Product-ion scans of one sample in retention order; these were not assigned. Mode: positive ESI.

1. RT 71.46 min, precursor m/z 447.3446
#Peak m/z	relative abundance
85.059	26
99.062	22
141.073	84
149.005	9
289.140	100
307.182	38
429.424	5

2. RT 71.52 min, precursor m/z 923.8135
#Peak m/z	relative abundance
313.330	24
577.641	40
578.591	63
593.630	54
625.612	31
626.645	33
639.649	85
640.632	84
641.603	33
653.658	42
865.782	43
905.158	25
905.962	93
906.888	100

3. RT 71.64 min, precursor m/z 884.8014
#Peak m/z	relative abundance
95.085	6
125.000	4
184.073	100
185.077	12
271.243	4
289.252	19
538.528	7
579.526	5
601.521	5
629.549	5
884.809	27

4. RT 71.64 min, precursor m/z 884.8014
#Peak m/z	relative abundance
537.583	27
538.566	44
564.677	4
611.585	9
612.599	22
626.583	7
868.129	10
868.851	100

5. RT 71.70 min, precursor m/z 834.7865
#Peak m/z	relative abundance
184.073	100
185.076	19
186.076	5

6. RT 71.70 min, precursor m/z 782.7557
#Peak m/z	relative abundance
146.982	28
184.073	100
303.140	4
467.241	4
509.456	7
515.937	5
523.477	6
577.516	13
599.503	16
707.205	5

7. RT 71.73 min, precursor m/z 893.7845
#Peak m/z	relative abundance
313.250	26
314.276	8
369.325	8
563.644	100
564.622	63
611.617	47
612.636	34
637.632	8
651.625	28
652.631	21
653.664	15
654.658	13
875.871	9
876.870	10

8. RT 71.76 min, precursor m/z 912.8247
#Peak m/z	relative abundance
315.250	10
563.664	12
564.632	34
565.651	33
579.672	12
612.629	12
613.651	16
627.624	12
628.635	9
655.670	10
656.676	7
893.993	8
895.002	16
895.912	100

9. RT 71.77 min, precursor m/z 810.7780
#Peak m/z	relative abundance
109.102	7
125.858	5
184.073	100
236.241	7
240.770	6
246.170	5
296.781	5
327.653	6
523.472	11
537.487	91
551.502	43
565.517	17
626.393	6
627.536	11

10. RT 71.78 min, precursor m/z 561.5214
#Peak m/z	relative abundance
121.014	12
123.053	12
135.009	22
149.046	13
163.081	17
177.107	17
191.150	13
205.184	16
219.203	12
237.257	11
279.310	11
289.294	49
307.284	100
543.569	35

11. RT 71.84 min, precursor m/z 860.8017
#Peak m/z	relative abundance
184.073	100
185.077	19
186.078	7

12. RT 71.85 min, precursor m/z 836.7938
#Peak m/z	relative abundance
97.101	7
184.073	74
239.235	7
297.206	6
341.734	9
535.465	7
537.487	34
549.486	21
551.501	23
563.503	100
565.519	22
577.519	21
591.532	20
620.165	7

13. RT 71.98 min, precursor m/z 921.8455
#Peak m/z	relative abundance
577.476	32
579.700	23
592.696	13
601.604	13
605.579	29
637.569	19
638.718	14
639.670	25
809.814	13
861.757	20
863.256	16
865.802	100
903.936	48
904.880	19

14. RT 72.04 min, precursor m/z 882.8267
#Peak m/z	relative abundance
184.073	100
313.251	23
314.255	13
577.523	10
579.528	32
580.528	23
581.532	18
582.546	21
583.545	12
599.495	17
607.560	14
608.557	16
609.564	17
627.528	9

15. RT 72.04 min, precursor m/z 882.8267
#Peak m/z	relative abundance
552.597	16
577.594	17
578.587	20
579.583	56
580.604	81
581.606	81
582.609	48
583.599	29
599.566	100
601.566	66
607.625	36
608.623	50
609.601	42
627.577	79

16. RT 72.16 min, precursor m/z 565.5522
#Peak m/z	relative abundance
141.044	31
155.024	25
169.177	30
183.103	28
225.146	41
239.166	44
253.211	40
263.311	25
281.218	100
291.358	29
297.256	28
309.299	80
325.309	34
547.524	53

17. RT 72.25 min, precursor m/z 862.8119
#Peak m/z	relative abundance
240.162	9
549.438	6
563.556	93
575.599	7
577.665	47
578.678	16
579.553	17
589.589	100
591.582	12
603.517	14
604.573	36
605.592	50
844.939	17
845.830	58

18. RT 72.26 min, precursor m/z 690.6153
#Peak m/z	relative abundance
95.085	15
109.100	11
177.919	8
184.073	100
219.099	8
300.710	8
321.785	8
359.895	8
438.184	10
504.434	9
545.731	9
639.040	8
639.506	8
655.532	10

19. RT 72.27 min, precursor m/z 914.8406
#Peak m/z	relative abundance
564.632	9
565.653	17
566.653	27
567.656	20
612.633	6
613.681	7
629.681	10
630.694	10
631.603	7
641.687	7
659.725	6
896.045	6
897.025	19
897.920	100

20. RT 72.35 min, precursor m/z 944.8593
#Peak m/z	relative abundance
575.607	6
589.628	14
591.639	7
603.656	30
605.648	17
617.632	39
631.663	36
643.680	29
645.677	100
659.670	18
671.686	13
673.695	8
927.896	47
944.853	69

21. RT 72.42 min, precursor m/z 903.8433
#Peak m/z	relative abundance
578.727	5
601.714	5
602.611	8
603.668	50
604.649	100
606.654	6
630.712	9
868.878	4
886.086	9
887.032	29

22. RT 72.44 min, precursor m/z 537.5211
#Peak m/z	relative abundance
99.107	14
113.113	12
127.111	13
141.036	34
151.200	9
155.123	32
169.092	19
183.175	10
225.220	50
239.229	17
263.277	28
281.305	100
297.338	42
309.314	11

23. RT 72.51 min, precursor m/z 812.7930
#Peak m/z	relative abundance
184.073	100
210.758	5
238.728	5
284.912	6
419.778	5
438.953	6
483.194	5
497.021	5
512.430	6
552.946	6
556.029	6
606.610	6
634.621	6
806.856	7

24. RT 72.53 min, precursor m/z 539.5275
#Peak m/z	relative abundance
282.269	4
300.294	84
301.304	100
338.380	16
450.526	4

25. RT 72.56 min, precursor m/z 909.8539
#Peak m/z	relative abundance
578.597	10
579.588	22
580.610	17
581.630	12
605.615	11
606.636	52
607.634	100
608.612	95
609.611	37
610.608	29
634.617	10
635.656	22
636.637	18
892.906	11

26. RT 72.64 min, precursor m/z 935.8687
#Peak m/z	relative abundance
579.575	37
580.574	21
605.602	52
606.616	58
607.626	66
608.597	43
632.639	33
633.659	72
634.652	95
635.647	100
636.655	77
661.628	34
662.654	31
918.904	47

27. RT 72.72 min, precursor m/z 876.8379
#Peak m/z	relative abundance
575.695	6
577.602	100
603.634	54
605.630	5
859.834	18

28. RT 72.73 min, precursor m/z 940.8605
#Peak m/z	relative abundance
563.625	8
591.679	35
593.734	12
594.710	34
595.682	31
639.675	5
641.697	16
653.686	5
654.671	7
655.662	12
667.714	7
683.702	7
923.258	10
923.968	100

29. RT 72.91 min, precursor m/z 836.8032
#Peak m/z	relative abundance
95.892	7
103.104	8
184.073	100
222.930	7
537.486	21
549.485	8
551.499	13
563.501	41
565.520	13
577.515	15
587.138	7
591.532	7
595.035	7
679.324	7

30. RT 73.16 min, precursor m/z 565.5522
#Peak m/z	relative abundance
113.087	16
127.040	26
141.046	30
155.066	36
169.169	43
183.192	20
197.150	18
225.251	21
239.273	27
253.282	41
281.166	38
291.365	45
297.269	40
309.313	100

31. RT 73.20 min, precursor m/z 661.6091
#Peak m/z	relative abundance
239.191	17
247.211	12
265.235	54
293.308	9
305.362	8
321.334	39
323.343	15
331.349	19
349.370	100
377.389	15
397.412	15
405.435	35
587.674	25
643.681	15

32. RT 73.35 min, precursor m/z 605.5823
#Peak m/z	relative abundance
239.234	16
265.237	100
266.241	20
267.225	34
293.284	26
309.266	20
321.382	28
323.205	18
331.360	19
335.307	15
349.395	45
377.419	21
531.594	18
587.603	51

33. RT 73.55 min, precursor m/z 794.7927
#Peak m/z	relative abundance
325.293	42
339.308	18
353.333	69
381.380	40
409.401	32
423.432	36
437.439	21
451.469	56
465.487	25
479.508	100
493.516	27
507.533	76
521.522	17
535.568	25

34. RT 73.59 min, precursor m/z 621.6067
#Peak m/z	relative abundance
281.253	14
282.249	13
309.335	12
337.353	17
345.371	22
346.340	44
347.329	15
363.359	54
364.351	100
365.381	19
374.370	26
391.442	19
392.414	40
603.578	14

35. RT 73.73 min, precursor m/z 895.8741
#Peak m/z	relative abundance
565.735	23
593.495	15
594.697	18
595.719	16
596.695	13
620.740	22
621.668	34
622.752	26
835.797	22
836.694	16
837.741	16
877.214	20
877.948	100
878.823	54

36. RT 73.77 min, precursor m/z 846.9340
#Peak m/z	relative abundance
534.597	5
535.601	2
562.628	1
576.645	1
590.660	9
591.663	4
594.655	1
828.928	4
829.930	3
830.934	1
846.936	100

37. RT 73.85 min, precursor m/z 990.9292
#Peak m/z	relative abundance
577.630	8
578.651	6
603.676	19
604.665	50
605.648	45
606.648	8
688.746	12
689.763	34
690.777	80
691.746	100
692.719	8
693.749	8
717.795	10
973.985	20

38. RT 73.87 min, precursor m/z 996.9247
#Peak m/z	relative abundance
101.027	45
362.710	54
474.063	56
611.136	49
659.058	59
684.343	59
745.512	100
809.612	57
857.875	57
887.444	55
934.595	55
938.886	67
981.555	55

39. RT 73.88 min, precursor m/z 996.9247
#Peak m/z	relative abundance
627.734	6
628.741	6
629.706	6
647.690	37
649.752	12
650.777	23
651.778	29
713.772	8
714.766	6
723.888	23
911.955	14
938.957	13
979.134	47
980.100	100

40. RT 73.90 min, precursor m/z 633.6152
#Peak m/z	relative abundance
149.080	8
165.119	8
179.170	8
265.210	14
275.261	8
321.352	15
359.404	45
363.400	10
373.442	9
377.381	100
559.553	15
573.527	11
615.548	64
616.605	11

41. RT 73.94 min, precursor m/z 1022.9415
#Peak m/z	relative abundance
639.732	6
673.732	5
675.782	50
676.810	10
677.823	8
721.847	9
723.874	5
937.959	11
1005.072	13
1006.062	100

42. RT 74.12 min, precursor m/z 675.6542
#Peak m/z	relative abundance
219.205	5
233.231	7
247.234	6
261.300	5
307.328	7
323.354	6
373.403	41
374.410	49
375.407	14
391.422	76
392.431	100
393.436	30
419.470	9
657.714	13

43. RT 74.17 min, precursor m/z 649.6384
#Peak m/z	relative abundance
183.203	8
211.203	8
225.255	8
239.171	8
297.210	8
365.413	10
373.412	24
374.432	44
375.446	30
391.440	49
392.447	100
393.470	49
593.442	11
631.542	23

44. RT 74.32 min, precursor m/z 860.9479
#Peak m/z	relative abundance
184.073	100
185.077	21
186.078	7
860.958	14

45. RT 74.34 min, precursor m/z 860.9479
#Peak m/z	relative abundance
183.988	8
370.351	5
842.739	19
843.879	100

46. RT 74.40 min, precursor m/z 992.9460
#Peak m/z	relative abundance
577.578	24
578.596	70
579.590	51
605.639	22
606.638	73
607.618	58
689.742	16
690.750	67
691.722	100
692.718	80
693.740	96
718.735	50
719.723	71
975.912	21

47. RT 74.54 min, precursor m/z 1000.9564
#Peak m/z	relative abundance
155.146	40
184.072	65
192.872	37
253.064	39
351.285	37
388.036	100
397.743	37
515.285	45
954.900	42

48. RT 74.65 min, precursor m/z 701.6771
#Peak m/z	relative abundance
247.252	13
261.279	13
275.344	8
289.309	9
307.320	10
335.411	8
351.420	8
363.401	13
373.427	57
391.454	93
401.471	56
419.488	100
683.716	32
684.697	10

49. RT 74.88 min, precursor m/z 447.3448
#Peak m/z	relative abundance
85.052	27
99.073	21
141.048	81
148.956	9
289.103	100
307.185	40
429.435	7

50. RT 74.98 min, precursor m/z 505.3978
#Peak m/z	relative abundance
417.291	5
429.302	6
443.449	12
445.224	21
446.231	5
447.286	27
459.510	6
460.683	5
461.511	5
463.412	5
469.479	11
487.446	100
488.452	31
497.080	23

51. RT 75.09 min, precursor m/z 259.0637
#Peak m/z	relative abundance
147.064	17
156.852	16
189.192	13
198.249	17
199.182	24
200.168	10
201.254	19
203.244	12
213.214	10
217.207	59
231.211	16
240.152	32
241.203	100
242.183	47

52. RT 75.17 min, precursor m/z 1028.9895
#Peak m/z	relative abundance
91.994	21
131.013	22
184.073	100
303.715	29
307.209	22
384.983	27
388.034	32
389.036	50
390.034	75
463.493	22
554.774	25
569.591	25
789.968	22
823.583	24

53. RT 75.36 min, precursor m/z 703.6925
#Peak m/z	relative abundance
183.990	88
307.317	8
335.391	7
340.408	11
364.275	47
365.278	61
373.423	8
391.475	14
401.495	9
642.953	8
643.749	8
685.629	78
686.614	31
703.683	100

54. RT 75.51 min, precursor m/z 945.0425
#Peak m/z	relative abundance
782.605	14
783.632	7
859.901	5
884.941	4
926.907	21
928.007	100

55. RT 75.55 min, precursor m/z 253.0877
#Peak m/z	relative abundance
123.070	5
137.143	5
138.021	10
165.036	5
169.101	10
179.108	5
192.976	66
195.021	26
196.137	27
207.172	5
211.010	100
217.266	13
235.188	89
236.203	24

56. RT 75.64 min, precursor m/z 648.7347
#Peak m/z	relative abundance
631.559	100

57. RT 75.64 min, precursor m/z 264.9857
#Peak m/z	relative abundance
221.993	17
222.977	100
223.978	32
224.979	5
241.988	5
247.242	11
247.972	6
251.983	4
264.986	68

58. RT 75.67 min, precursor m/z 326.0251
#Peak m/z	relative abundance
222.994	9
223.978	15
224.979	74
266.006	38
266.989	100

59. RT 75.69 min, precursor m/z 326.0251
#Peak m/z	relative abundance
181.062	8
237.166	8
238.278	8
265.993	100
266.984	35
268.170	9
280.212	10
283.351	9
284.077	12
290.271	12
291.244	8
307.272	61
308.193	95
309.240	23

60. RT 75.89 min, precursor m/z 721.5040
#Peak m/z	relative abundance
184.026	62
300.340	21
301.344	17
340.351	19
357.422	32
533.512	12
597.573	17
661.148	28
661.783	28
663.668	19
678.726	17
702.771	23
703.689	100
704.742	44

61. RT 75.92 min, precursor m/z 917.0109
#Peak m/z	relative abundance
617.791	19
643.562	10
782.762	20
831.583	17
832.667	18
842.547	14
856.314	18
857.128	22
857.933	19
858.970	70
881.882	16
898.899	82
899.857	100
900.782	11

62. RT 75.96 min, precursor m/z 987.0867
#Peak m/z	relative abundance
603.672	24
659.723	13
687.687	41
715.650	16
730.750	14
782.763	14
902.518	15
926.715	15
927.631	12
943.188	10
952.184	14
968.377	12
969.059	65
970.135	100

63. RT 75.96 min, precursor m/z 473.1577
#Peak m/z	relative abundance
103.075	6
109.101	5
116.968	16
195.036	100
237.083	26
305.094	7
361.157	50
417.219	61

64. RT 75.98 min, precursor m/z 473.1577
#Peak m/z	relative abundance
195.006	7
237.068	100
385.368	4
413.293	7
415.374	10
417.280	61
454.508	9
455.451	20
456.325	8

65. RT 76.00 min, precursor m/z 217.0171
#Peak m/z	relative abundance
114.043	5
115.020	5
155.045	20
157.105	100
157.985	11
159.124	5
161.179	5
171.002	4
173.004	30
175.047	8
199.107	40
200.110	6

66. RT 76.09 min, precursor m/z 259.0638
#Peak m/z	relative abundance
147.191	8
156.947	20
171.068	8
175.065	11
199.025	41
199.946	10
201.205	8
213.108	8
214.966	13
216.205	17
217.076	53
223.203	16
241.166	100
242.201	19

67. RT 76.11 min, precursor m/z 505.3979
#Peak m/z	relative abundance
417.376	7
429.404	6
443.469	9
445.223	26
446.302	6
447.275	18
448.335	7
461.377	11
469.477	10
486.580	11
487.436	100
488.325	24
496.309	6
497.228	16

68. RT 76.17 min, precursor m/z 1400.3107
#Peak m/z	relative abundance
381.796	6
484.500	5
850.910	5
885.966	7
949.822	6
1103.989	5
1153.910	6
1159.085	7
1301.292	5
1315.313	7
1338.477	9
1364.340	6
1382.389	40
1383.408	100

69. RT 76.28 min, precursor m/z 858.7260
#Peak m/z	relative abundance
184.000	100
504.473	5
575.161	5
602.505	5
799.040	6
799.987	6
800.892	6
840.838	23
841.728	11

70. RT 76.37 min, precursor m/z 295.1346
#Peak m/z	relative abundance
123.049	7
177.165	5
179.118	8
181.182	6
207.102	5
209.191	5
235.149	15
237.085	20
249.220	10
259.260	11
267.245	9
276.255	9
277.220	100
278.320	12

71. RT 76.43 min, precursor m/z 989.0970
#Peak m/z	relative abundance
577.661	30
603.692	20
605.651	37
687.820	42
689.844	100
715.745	31
717.776	15
902.020	14
904.553	15
928.921	26
953.929	14
970.964	53
971.872	82
980.017	16

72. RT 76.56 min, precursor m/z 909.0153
#Peak m/z	relative abundance
607.660	18
625.695	20
626.706	12
627.614	24
649.737	18
653.812	6
823.941	7
824.758	14
848.878	11
849.749	26
850.991	100
873.986	6
890.828	13
891.704	12

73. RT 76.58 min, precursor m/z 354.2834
#Peak m/z	relative abundance
103.009	100
175.037	54
294.088	6
296.218	4
336.240	32
337.284	33

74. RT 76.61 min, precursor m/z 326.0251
#Peak m/z	relative abundance
222.994	5
223.978	8
224.979	33
266.006	41
266.989	100

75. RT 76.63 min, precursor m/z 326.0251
#Peak m/z	relative abundance
181.072	9
183.180	8
237.182	11
252.268	11
265.069	21
266.039	100
267.148	44
268.156	16
280.284	11
283.250	11
284.204	10
307.288	51
308.255	100
309.275	29

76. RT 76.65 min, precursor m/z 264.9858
#Peak m/z	relative abundance
221.992	14
222.977	100
223.978	27
241.987	4
247.242	9
247.972	4
264.986	69

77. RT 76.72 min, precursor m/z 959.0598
#Peak m/z	relative abundance
576.584	14
603.564	14
631.642	14
659.586	36
796.595	11
873.640	25
874.603	22
898.812	23
899.703	34
900.923	69
901.608	12
915.909	11
940.943	71
941.935	100

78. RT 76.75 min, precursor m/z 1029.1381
#Peak m/z	relative abundance
390.131	18
755.756	13
811.796	13
857.906	23
923.004	22
944.448	53
968.007	18
968.930	37
969.800	23
983.893	20
993.604	17
997.912	16
1010.998	89
1011.973	100

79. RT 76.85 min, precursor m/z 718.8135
#Peak m/z	relative abundance
184.073	71
577.519	6
718.815	100

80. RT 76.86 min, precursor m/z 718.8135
#Peak m/z	relative abundance
183.976	18
463.399	2
577.581	27
578.526	4
633.537	3
656.737	2
657.971	2
658.746	4
659.670	3
661.444	3
700.627	12
701.570	9
702.519	2
718.821	100

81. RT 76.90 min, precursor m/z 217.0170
#Peak m/z	relative abundance
59.056	20
155.053	23
157.038	100
157.958	13
161.203	4
173.075	26
175.107	7
176.176	5
198.224	8
199.114	33

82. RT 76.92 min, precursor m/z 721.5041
#Peak m/z	relative abundance
184.008	56
464.502	18
520.597	23
597.604	29
634.090	18
636.617	23
660.597	25
661.494	71
662.737	32
663.824	31
679.536	18
702.936	60
703.731	100
704.546	58

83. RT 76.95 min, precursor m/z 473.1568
#Peak m/z	relative abundance
195.065	6
237.040	100
385.364	4
388.193	5
413.369	9
417.251	61
437.208	6
454.319	8
455.370	27
456.278	7

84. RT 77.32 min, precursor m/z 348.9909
#Peak m/z	relative abundance
163.065	7
249.082	7
261.234	17
267.082	16
289.145	27
290.349	16
291.179	28
303.169	13
305.200	8
306.176	9
313.315	13
330.380	17
331.255	100
332.189	9

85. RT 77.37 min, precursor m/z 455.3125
#Peak m/z	relative abundance
267.050	9
315.291	13
325.205	19
329.273	9
367.303	15
370.102	13
371.191	18
373.138	13
395.084	47
396.287	9
397.268	39
419.377	11
437.307	100
438.405	25

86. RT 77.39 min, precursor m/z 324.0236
#Peak m/z	relative abundance
222.977	41
264.003	40
264.987	100

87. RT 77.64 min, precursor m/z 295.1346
#Peak m/z	relative abundance
123.072	10
137.094	8
149.103	6
179.065	21
207.176	7
221.122	5
235.117	21
237.076	25
249.201	8
253.111	12
259.247	6
276.242	7
277.186	100
278.224	14

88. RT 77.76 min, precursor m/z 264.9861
#Peak m/z	relative abundance
221.993	11
222.977	100
223.978	20
247.242	6
264.987	79

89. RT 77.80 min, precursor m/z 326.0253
#Peak m/z	relative abundance
133.065	11
183.041	11
197.016	17
239.147	9
250.981	46
253.212	8
267.005	100
268.198	9
269.147	11
285.256	11
291.123	8
308.312	16
309.231	41
310.168	9

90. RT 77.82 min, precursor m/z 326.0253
#Peak m/z	relative abundance
222.994	4
223.978	9
224.979	42
266.006	40
266.989	100

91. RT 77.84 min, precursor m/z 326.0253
#Peak m/z	relative abundance
181.058	8
193.229	5
252.257	5
265.138	11
266.058	100
267.154	32
268.203	8
283.179	5
284.323	6
290.308	9
291.327	6
307.289	40
308.257	56
309.216	22

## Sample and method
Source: Homo sapiens
MS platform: LTQ Orbitrap Velos
Treatment: MERS-CoV delta16 mutant infection
Time: 12 hours
Material: Calu-3 2B4 cells
Method: lipidomics, positive mode
Title: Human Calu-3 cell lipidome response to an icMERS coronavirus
